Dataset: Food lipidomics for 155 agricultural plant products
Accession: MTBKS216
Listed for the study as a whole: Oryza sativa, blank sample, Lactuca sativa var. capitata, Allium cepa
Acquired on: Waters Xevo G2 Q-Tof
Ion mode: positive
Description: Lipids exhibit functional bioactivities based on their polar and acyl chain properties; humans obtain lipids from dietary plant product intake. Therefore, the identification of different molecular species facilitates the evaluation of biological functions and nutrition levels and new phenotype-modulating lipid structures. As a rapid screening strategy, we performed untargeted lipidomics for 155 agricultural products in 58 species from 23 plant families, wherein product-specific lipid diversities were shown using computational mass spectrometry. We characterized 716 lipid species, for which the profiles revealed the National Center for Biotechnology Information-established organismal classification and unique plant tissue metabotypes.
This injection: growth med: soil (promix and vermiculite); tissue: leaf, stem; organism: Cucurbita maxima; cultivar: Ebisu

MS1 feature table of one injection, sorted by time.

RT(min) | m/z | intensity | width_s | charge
1.38 | 182.989 | 3.3e2 | 4 | -
1.39 | 601.423 | 7.8e2 | 2 | -
1.39 | 298.213 | 7.4e2 | 3 | -
1.39 | 618.432 | 3.7e2 | 4 | -
1.39 | 313.179 | 3.3e2 | 3 | -
1.39 | 476.282 | 6.8e2 | 1 | -
1.39 | 292.248 | 3.6e2 | 1 | -
1.39 | 291.247 | 3.2e2 | 5 | -
1.40 | 961.529 | 8.7e2 | 7 | 1
1.40 | 118.086 | 4.8e2 | 2 | -
1.40 | 144.983 | 5.8e2 | 3 | -
1.40 | 1282.369 | 4.7e2 | 4 | -
1.41 | 281.227 | 5.7e2 | 3 | -
1.41 | 201.184 | 5.7e2 | 4 | -
1.41 | 618.414 | 4.2e2 | 3 | -
1.41 | 476.277 | 1.2e3 | 1 | -
1.41 | 599.399 | 6.4e2 | 1 | -
1.41 | 196.997 | 5.3e2 | 2 | -
1.41 | 281.232 | 4.8e2 | 3 | -
1.43 | 961.780 | 5.4e2 | 3 | -
1.43 | 197.007 | 4.0e2 | 2 | -
1.43 | 300.291 | 4.8e2 | 3 | -
1.43 | 298.218 | 4.0e2 | 1 | -
1.44 | 600.410 | 3.6e2 | 6 | -
1.44 | 277.216 | 8.3e2 | 6 | -
1.44 | 599.427 | 4.7e2 | 3 | -
1.44 | 188.965 | 5.9e2 | 3 | -
1.44 | 279.231 | 4.5e2 | 5 | -
1.45 | 618.434 | 4.1e2 | 2 | -
1.45 | 187.146 | 3.2e2 | 3 | -
1.46 | 319.304 | 1.1e3 | 6 | -
1.46 | 197.000 | 6.4e2 | 4 | -
1.47 | 335.251 | 5.5e2 | 2 | -
1.47 | 391.262 | 5.1e2 | 6 | -
1.48 | 497.309 | 1.4e3 | 5 | -
1.48 | 639.515 | 1.3e3 | 6 | -
1.48 | 538.303 | 6.4e2 | 6 | -
1.49 | 181.127 | 3.1e2 | 4 | -
1.50 | 410.270 | 5.9e2 | 6 | -
1.50 | 182.986 | 4.2e2 | 8 | -
